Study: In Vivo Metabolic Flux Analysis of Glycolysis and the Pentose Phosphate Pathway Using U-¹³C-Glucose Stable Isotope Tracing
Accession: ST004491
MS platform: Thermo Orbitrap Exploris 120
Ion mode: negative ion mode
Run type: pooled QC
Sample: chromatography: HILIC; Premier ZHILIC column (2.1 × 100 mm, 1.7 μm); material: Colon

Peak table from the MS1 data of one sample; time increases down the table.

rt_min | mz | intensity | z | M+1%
4.00 | 332.045 | 3.3e5 | - | -
4.00 | 592.927 | 2.7e5 | - | -
4.01 | 168.018 | 9.1e5 | - | -
4.01 | 411.993 | 5.9e5 | - | -
4.01 | 119.035 | 3.9e5 | - | -
4.01 | 248.936 | 1.6e6 | - | -
4.01 | 537.007 | 1.2e6 | - | -
4.01 | 787.037 | 7.3e5 | 1 | 17
4.01 | 71.014 | 7.2e5 | - | -
4.01 | 912.051 | 5.6e5 | - | -
4.01 | 267.946 | 5.4e5 | - | -
4.01 | 662.022 | 3.6e5 | - | -
4.01 | 824.992 | 3.5e5 | - | -
4.01 | 539.003 | 2.5e5 | - | -
4.02 | 136.892 | 4.9e5 | - | -
4.02 | 165.005 | 3.0e5 | - | -
4.02 | 1037.065 | 3.0e5 | - | -
4.02 | 134.895 | 1.6e6 | - | -
4.02 | 244.939 | 1.4e6 | - | -
4.02 | 226.929 | 1.1e6 | - | -
4.02 | 115.004 | 5.7e5 | - | -
4.02 | 261.979 | 3.6e5 | - | -
4.02 | 154.944 | 3.4e5 | - | -
4.03 | 270.065 | 1.5e6 | 1 | 11
4.03 | 166.018 | 7.5e5 | - | -
4.03 | 205.922 | 1.2e6 | - | -
4.04 | 999.109 | 2.1e6 | 1 | 36
4.04 | 430.954 | 9.3e5 | - | -
4.04 | 429.956 | 6.0e5 | - | -
4.04 | 936.603 | 4.6e5 | 2 | 70
4.04 | 878.089 | 3.7e5 | - | -
4.04 | 83.232 | 3.2e5 | - | -
4.04 | 201.071 | 7.4e5 | 1 | 19
4.04 | 223.933 | 6.6e5 | - | -
4.04 | 1005.164 | 5.2e5 | - | -
4.04 | 80.965 | 5.2e5 | - | -
4.04 | 250.021 | 4.3e5 | - | -
4.04 | 119.976 | 3.6e5 | - | -
4.04 | 94.981 | 3.4e5 | - | -
4.04 | 203.087 | 1.6e6 | - | -
4.04 | 880.150 | 1.1e6 | 1 | 32
4.04 | 81.953 | 7.5e5 | - | -
4.05 | 125.004 | 1.9e6 | - | -
4.05 | 755.135 | 1.5e6 | 1 | 21
4.05 | 106.981 | 8.7e5 | - | -
4.05 | 431.952 | 4.2e5 | - | -
4.05 | 630.121 | 1.9e6 | 1 | 27
4.05 | 229.987 | 5.7e5 | - | -
4.05 | 886.205 | 4.8e5 | - | -
4.05 | 150.023 | 3.3e5 | - | -
4.06 | 112.052 | 1.3e6 | - | -
4.06 | 761.190 | 5.4e5 | - | -
4.06 | 203.082 | 4.6e5 | - | -
4.06 | 505.106 | 2.5e6 | - | -
4.06 | 135.030 | 2.0e6 | - | -
4.06 | 380.091 | 1.2e6 | - | -
4.06 | 185.013 | 8.4e5 | - | -
4.06 | 384.972 | 4.1e5 | - | -
4.06 | 507.102 | 3.7e5 | - | -
4.06 | 892.260 | 3.4e5 | - | -
4.06 | 146.018 | 2.6e5 | - | -
4.07 | 636.176 | 9.2e5 | 1 | 21
4.07 | 511.161 | 4.8e5 | - | -
4.07 | 282.029 | 3.4e5 | - | -
4.07 | 767.245 | 2.7e5 | - | -
4.07 | 898.314 | 2.6e5 | - | -
4.07 | 163.061 | 2.6e5 | - | -
4.07 | 89.044 | 2.2e6 | 1 | 14
4.07 | 75.009 | 1.4e6 | - | -
4.08 | 211.039 | 7.8e5 | - | -
4.08 | 773.300 | 2.8e5 | - | -
4.08 | 779.355 | 6.3e5 | 1 | 21
4.08 | 101.024 | 4.3e5 | - | -
4.08 | 163.025 | 4.2e5 | - | -
4.08 | 648.285 | 3.9e5 | - | -
4.08 | 386.146 | 3.6e5 | - | -
4.08 | 255.077 | 3.1e5 | - | -
4.08 | 543.062 | 3.0e5 | - | -
4.08 | 238.050 | 2.8e5 | - | -
4.08 | 99.045 | 2.6e5 | - | -
4.09 | 89.024 | 2.5e6 | - | -
4.09 | 161.046 | 2.3e6 | - | -
4.09 | 191.020 | 9.4e5 | - | -
4.09 | 147.030 | 8.8e5 | - | -
4.09 | 73.029 | 3.1e5 | - | -
4.09 | 99.009 | 7.4e5 | - | -
4.09 | 72.993 | 4.8e5 | - | -
4.09 | 209.030 | 4.1e5 | - | -
4.09 | 133.014 | 2.8e5 | - | -
4.09 | 299.088 | 1.8e6 | 1 | 10
4.09 | 105.019 | 1.8e6 | 1 | 5
4.09 | 143.035 | 7.9e5 | 1 | 10
4.09 | 462.058 | 4.9e5 | - | -
4.09 | 158.939 | 4.7e5 | - | -
4.09 | 418.183 | 4.4e5 | - | -
4.09 | 185.076 | 3.6e5 | - | -
4.09 | 145.062 | 2.8e5 | - | -
4.10 | 293.033 | 2.2e6 | 1 | 6
4.10 | 116.929 | 1.1e6 | - | -
4.10 | 189.088 | 5.5e5 | - | -
4.10 | 468.113 | 4.1e5 | - | -
4.10 | 456.003 | 3.1e5 | - | -
4.10 | 161.046 | 1.7e6 | - | -
4.10 | 234.976 | 1.1e6 | - | -
4.10 | 165.040 | 8.8e5 | - | -
4.10 | 99.009 | 8.7e5 | - | -
4.10 | 103.004 | 8.4e5 | - | -
4.10 | 159.078 | 4.0e5 | - | -
4.10 | 257.066 | 2.6e5 | - | -
4.10 | 446.084 | 2.5e5 | - | -
4.11 | 277.059 | 2.3e6 | 1 | 6
4.11 | 105.019 | 1.8e6 | 1 | 5
4.11 | 283.114 | 1.3e6 | 1 | 15
4.11 | 173.009 | 8.2e5 | - | -
4.11 | 436.113 | 6.9e5 | 1 | 11
4.11 | 226.996 | 5.5e5 | - | -
4.11 | 466.124 | 4.9e5 | - | -
4.11 | 265.148 | 2.9e5 | - | -
4.11 | 112.986 | 2.8e5 | - | -
4.11 | 129.019 | 1.4e6 | - | -
4.11 | 183.066 | 1.0e6 | 1 | 10
4.11 | 364.092 | 7.1e5 | 1 | 12
4.11 | 507.150 | 2.8e5 | - | -
4.11 | 98.949 | 2.8e5 | - | -
4.12 | 142.999 | 9.9e5 | - | -
4.12 | 307.067 | 7.5e5 | - | -
4.12 | 154.947 | 5.2e5 | - | -
4.12 | 172.958 | 4.8e5 | - | -
4.12 | 149.046 | 4.3e5 | - | -
4.12 | 208.985 | 3.8e5 | - | -
4.12 | 85.029 | 3.5e5 | - | -
4.12 | 326.053 | 2.6e5 | - | -
4.12 | 112.988 | 2.6e5 | - | -
4.12 | 235.037 | 1.6e6 | - | -
4.12 | 199.070 | 1.4e6 | - | -
4.12 | 217.003 | 1.3e6 | - | -
4.12 | 234.976 | 1.3e6 | 1 | 9
4.12 | 265.048 | 1.3e6 | - | -
4.12 | 241.092 | 1.0e6 | - | -
4.12 | 119.017 | 6.1e5 | - | -
4.12 | 271.102 | 6.1e5 | - | -
4.12 | 221.031 | 5.8e5 | - | -
4.12 | 236.021 | 4.3e5 | - | -
4.12 | 204.124 | 3.9e5 | - | -
4.12 | 383.114 | 3.6e5 | - | -
4.12 | 156.991 | 3.5e5 | - | -
4.12 | 196.994 | 2.9e5 | - | -
4.13 | 229.081 | 1.1e6 | - | -
4.13 | 208.119 | 8.9e5 | - | -
4.13 | 405.097 | 2.7e5 | - | -
4.13 | 580.059 | 2.5e6 | 1 | 17
4.13 | 498.056 | 2.2e6 | - | -
4.13 | 206.010 | 2.1e6 | - | -
4.13 | 744.065 | 1.9e6 | 1 | 18
4.13 | 212.065 | 1.8e6 | - | -
4.13 | 252.047 | 1.2e6 | - | -
4.13 | 540.078 | 7.9e5 | - | -
4.13 | 458.074 | 7.6e5 | - | -
4.13 | 376.071 | 5.7e5 | - | -
4.13 | 760.039 | 3.2e5 | - | -
4.13 | 678.036 | 3.2e5 | - | -
4.13 | 662.062 | 2.2e6 | 1 | 19
4.13 | 452.020 | 1.2e6 | - | -
4.13 | 370.017 | 9.4e5 | - | -
4.13 | 826.068 | 9.0e5 | - | -
4.13 | 534.023 | 8.6e5 | - | -
4.13 | 622.080 | 7.7e5 | - | -
4.13 | 704.084 | 7.3e5 | - | -
4.13 | 780.031 | 5.9e5 | - | -
4.13 | 786.087 | 5.2e5 | - | -
4.13 | 171.027 | 4.9e5 | - | -
4.13 | 288.014 | 4.6e5 | - | -
4.13 | 908.071 | 4.2e5 | - | -
4.13 | 320.997 | 4.1e5 | - | -
4.13 | 381.009 | 4.1e5 | - | -
4.13 | 294.068 | 3.0e5 | - | -
4.13 | 85.004 | 2.8e5 | - | -
4.14 | 813.015 | 1.1e6 | - | -
4.14 | 616.026 | 1.0e6 | - | -
4.14 | 698.029 | 7.9e5 | - | -
4.14 | 480.985 | 7.1e5 | - | -
4.14 | 463.012 | 5.5e5 | - | -
4.14 | 783.026 | 3.3e5 | - | -
4.15 | 124.002 | 3.6e5 | - | -
4.15 | 938.082 | 2.7e5 | - | -
4.15 | 895.018 | 9.3e5 | - | -
4.15 | 701.022 | 8.2e5 | - | -
4.15 | 554.040 | 7.9e5 | - | -
4.15 | 732.016 | 6.7e5 | - | -
4.15 | 211.001 | 4.9e5 | - | -
4.15 | 99.006 | 3.8e5 | - | -
4.15 | 117.258 | 2.9e5 | - | -
4.16 | 291.007 | 1.7e6 | - | -
4.16 | 116.972 | 4.5e5 | - | -
4.16 | 96.757 | 4.2e5 | - | -
4.16 | 280.979 | 4.1e5 | - | -
4.16 | 398.982 | 3.9e5 | - | -
4.16 | 76.256 | 3.2e5 | - | -
4.16 | 178.761 | 3.1e5 | - | -
4.16 | 88.561 | 1.8e6 | - | -
4.16 | 920.547 | 7.8e5 | - | -
4.16 | 1043.552 | 7.2e5 | - | -
4.16 | 106.784 | 5.8e5 | - | -
4.16 | 552.021 | 4.7e5 | - | -
4.16 | 977.021 | 4.7e5 | - | -
4.16 | 137.759 | 3.2e5 | - | -
4.17 | 1002.049 | 2.3e6 | 2 | 89
4.17 | 201.071 | 2.1e6 | - | -
4.17 | 920.046 | 1.6e6 | - | -
4.17 | 127.001 | 1.2e6 | - | -
4.17 | 537.017 | 1.2e6 | - | -
4.17 | 70.449 | 1.0e6 | - | -
4.17 | 97.672 | 9.0e5 | - | -
4.17 | 79.561 | 7.6e5 | - | -
4.17 | 317.977 | 6.8e5 | - | -
4.17 | 879.546 | 6.2e5 | - | -
4.17 | 932.529 | 4.4e5 | - | -
4.17 | 719.049 | 3.6e5 | - | -
4.17 | 961.548 | 1.2e6 | - | -
4.17 | 373.010 | 9.5e5 | - | -
4.17 | 619.019 | 8.3e5 | - | -
4.17 | 119.054 | 7.3e5 | - | -
4.17 | 482.986 | 6.1e5 | - | -
4.17 | 606.846 | 5.7e5 | - | -
4.17 | 203.074 | 5.7e5 | - | -
4.17 | 362.982 | 5.7e5 | - | -
4.17 | 427.019 | 4.9e5 | - | -
4.17 | 76.256 | 4.8e5 | - | -
4.17 | 88.672 | 3.8e5 | - | -
4.17 | 158.939 | 3.4e5 | - | -
4.18 | 986.011 | 4.7e5 | - | -
4.18 | 545.016 | 4.7e5 | - | -
4.18 | 716.021 | 4.6e5 | - | -
4.18 | 444.985 | 4.1e5 | - | -
4.18 | 540.077 | 4.0e5 | - | -
4.18 | 636.043 | 9.1e5 | - | -
4.18 | 1014.531 | 4.8e5 | - | -
4.18 | 209.004 | 4.6e5 | - | -
4.18 | 606.839 | 3.8e5 | - | -
4.18 | 1044.053 | 1.3e6 | - | -
4.18 | 718.046 | 1.0e6 | - | -
4.18 | 455.013 | 1.0e6 | - | -
4.18 | 1014.029 | 9.0e5 | - | -
4.18 | 563.986 | 6.9e5 | - | -
4.18 | 822.006 | 4.6e5 | - | -
4.18 | 308.031 | 3.8e5 | - | -
4.19 | 774.075 | 1.7e6 | 1 | 31
4.19 | 921.048 | 3.4e5 | - | -
4.19 | 731.012 | 2.4e6 | - | -
4.19 | 692.072 | 2.0e6 | 1 | 30
4.19 | 141.013 | 1.9e6 | - | -
4.19 | 985.008 | 1.8e6 | - | -
4.19 | 399.980 | 1.1e6 | - | -
4.19 | 551.055 | 8.7e5 | - | -
4.19 | 891.024 | 8.0e5 | - | -
4.19 | 856.078 | 7.4e5 | - | -
4.19 | 472.037 | 6.8e5 | - | -
4.19 | 814.019 | 3.9e5 | - | -
4.19 | 381.009 | 3.1e5 | - | -
4.20 | 656.996 | 1.3e6 | - | -
4.20 | 973.028 | 9.9e5 | - | -
4.20 | 932.027 | 8.2e5 | - | -
4.20 | 168.989 | 6.1e5 | - | -
4.20 | 627.018 | 5.0e5 | - | -
4.20 | 410.987 | 4.7e5 | - | -
4.20 | 526.988 | 4.0e5 | - | -
4.20 | 245.043 | 3.0e5 | - | -
4.20 | 203.082 | 1.0e6 | - | -
4.20 | 850.023 | 5.7e5 | - | -
4.20 | 726.993 | 2.8e5 | - | -
4.21 | 282.057 | 1.7e6 | - | -
4.21 | 821.003 | 1.6e6 | - | -
4.21 | 74.025 | 1.5e6 | - | -
4.21 | 509.022 | 7.4e5 | - | -
4.21 | 299.006 | 4.2e5 | - | -
4.21 | 938.081 | 3.4e5 | - | -
4.21 | 76.256 | 3.3e5 | - | -
4.21 | 608.991 | 3.1e5 | - | -
4.21 | 181.029 | 1.9e6 | - | -
4.21 | 574.994 | 8.4e5 | - | -
4.21 | 973.529 | 6.2e5 | - | -
4.22 | 738.999 | 1.7e6 | 1 | 15
4.22 | 403.000 | 1.0e6 | - | -
4.22 | 568.010 | 4.3e5 | - | -
4.22 | 645.989 | 4.2e5 | - | -
4.22 | 862.005 | 3.9e5 | - | -
4.22 | 259.091 | 1.9e6 | - | -
4.22 | 485.003 | 1.4e6 | - | -
4.22 | 341.109 | 8.3e5 | - | -
4.22 | 492.990 | 5.7e5 | - | -
4.22 | 345.015 | 4.7e5 | - | -
4.22 | 944.008 | 3.5e5 | - | -
4.22 | 212.065 | 3.5e5 | - | -
4.22 | 733.012 | 3.4e5 | - | -
4.22 | 903.006 | 1.6e6 | 1 | 35
4.22 | 265.048 | 3.9e5 | - | -
4.22 | 124.002 | 3.0e5 | - | -
4.22 | 423.112 | 2.9e5 | - | -
4.23 | 135.030 | 7.3e5 | - | -
4.23 | 165.040 | 2.6e5 | - | -
4.23 | 520.023 | 3.5e5 | - | -
4.24 | 546.253 | 4.6e5 | - | -
4.25 | 846.040 | 2.5e6 | 1 | 28
4.25 | 485.023 | 2.3e6 | 1 | 12
4.25 | 567.026 | 2.1e6 | 1 | 14
4.25 | 403.020 | 2.1e6 | 1 | 10
4.25 | 731.033 | 1.8e6 | 1 | 21
4.25 | 813.036 | 1.7e6 | 1 | 19
4.25 | 928.043 | 1.4e6 | 1 | 28
4.25 | 145.965 | 1.2e6 | - | -
4.25 | 1010.045 | 7.5e5 | 1 | 31
4.25 | 577.065 | 6.5e5 | - | -
4.25 | 452.020 | 5.3e5 | - | -
4.25 | 413.059 | 4.7e5 | - | -
4.25 | 823.074 | 4.3e5 | 1 | 30
4.25 | 75.782 | 3.2e5 | - | -
4.25 | 84.894 | 2.8e5 | - | -
4.25 | 451.999 | 2.7e5 | - | -
4.25 | 649.029 | 2.3e6 | 1 | 16
4.25 | 895.041 | 6.3e5 | 1 | 25
4.25 | 321.017 | 5.2e5 | - | -
4.25 | 705.995 | 4.1e5 | - | -
4.25 | 952.003 | 3.6e5 | - | -
4.25 | 870.001 | 3.2e5 | - | -
4.25 | 977.043 | 3.1e5 | - | -
4.26 | 616.005 | 6.2e5 | - | -
4.26 | 741.071 | 3.5e5 | - | -
4.26 | 862.035 | 2.7e5 | - | -
4.26 | 698.008 | 6.9e5 | - | -
4.26 | 495.062 | 5.3e5 | - | -
4.26 | 787.999 | 4.6e5 | - | -
4.26 | 659.068 | 3.9e5 | - | -
4.26 | 534.002 | 3.7e5 | - | -
4.27 | 780.011 | 5.2e5 | - | -
4.27 | 112.052 | 1.7e6 | - | -
4.29 | 171.027 | 4.1e5 | - | -
4.29 | 836.976 | 2.8e5 | - | -
4.29 | 135.030 | 1.6e6 | - | -
4.29 | 754.974 | 3.1e5 | - | -
4.30 | 259.091 | 1.4e6 | 1 | 10
4.30 | 378.104 | 3.7e5 | 1 | 22
4.30 | 423.112 | 3.3e5 | - | -
4.30 | 341.109 | 1.8e6 | 1 | 13
4.30 | 230.065 | 4.1e5 | - | -
4.30 | 672.971 | 3.5e5 | 1 | 19
4.30 | 203.029 | 3.1e5 | - | -
4.31 | 124.007 | 2.1e6 | - | -
4.31 | 89.024 | 2.0e6 | - | -
4.31 | 208.119 | 1.2e6 | 1 | 10
4.31 | 88.040 | 9.5e5 | - | -
4.31 | 221.031 | 6.6e5 | - | -
4.31 | 365.135 | 2.9e5 | 1 | 27
4.31 | 119.017 | 6.9e5 | - | -
4.31 | 154.947 | 4.2e5 | - | -
4.31 | 85.004 | 2.9e5 | - | -
4.32 | 112.052 | 1.3e6 | - | -
4.32 | 242.080 | 4.2e5 | 1 | 10
4.32 | 441.203 | 3.8e5 | - | -
4.32 | 467.141 | 3.1e5 | 1 | 28
4.32 | 116.929 | 5.7e5 | - | -
4.32 | 204.124 | 4.0e5 | - | -
4.32 | 129.019 | 9.7e5 | - | -
4.33 | 165.040 | 4.8e5 | - | -
4.33 | 396.218 | 3.1e5 | 1 | 25
4.33 | 265.148 | 3.0e5 | - | -
4.33 | 88.040 | 7.5e5 | - | -
4.34 | 175.025 | 1.2e6 | - | -
4.34 | 154.947 | 6.4e5 | - | -
4.34 | 191.984 | 2.8e5 | - | -
4.34 | 161.046 | 2.6e5 | - | -
4.34 | 75.009 | 7.0e5 | - | -
4.35 | 129.019 | 1.2e6 | - | -
4.35 | 174.041 | 8.9e5 | - | -
4.35 | 173.009 | 5.3e5 | - | -
4.36 | 142.999 | 9.5e5 | - | -
4.36 | 165.040 | 8.2e5 | - | -
4.36 | 172.958 | 4.3e5 | - | -
4.36 | 116.047 | 2.7e5 | - | -
4.36 | 75.009 | 9.7e5 | - | -
4.36 | 99.009 | 4.2e5 | 1 | 7
4.36 | 198.050 | 3.3e5 | - | -
4.36 | 191.020 | 4.4e5 | - | -
4.37 | 112.052 | 1.2e6 | - | -
4.37 | 259.013 | 1.1e6 | 1 | 9
4.37 | 180.059 | 4.9e5 | - | -
4.37 | 154.947 | 8.0e5 | - | -
4.38 | 88.040 | 6.7e5 | - | -
4.39 | 142.999 | 1.7e6 | - | -
4.40 | 154.947 | 9.9e5 | - | -
4.40 | 173.009 | 1.3e6 | - | -
4.40 | 99.009 | 6.3e5 | - | -
4.40 | 158.939 | 4.7e5 | - | -
4.41 | 236.953 | 2.7e5 | - | -
4.41 | 156.991 | 2.6e5 | - | -
4.41 | 194.906 | 1.2e6 | - | -
4.41 | 172.958 | 6.8e5 | - | -
4.41 | 158.939 | 5.4e5 | - | -
4.41 | 191.984 | 3.3e5 | - | -
4.42 | 112.052 | 1.3e6 | - | -
4.42 | 154.947 | 9.9e5 | - | -
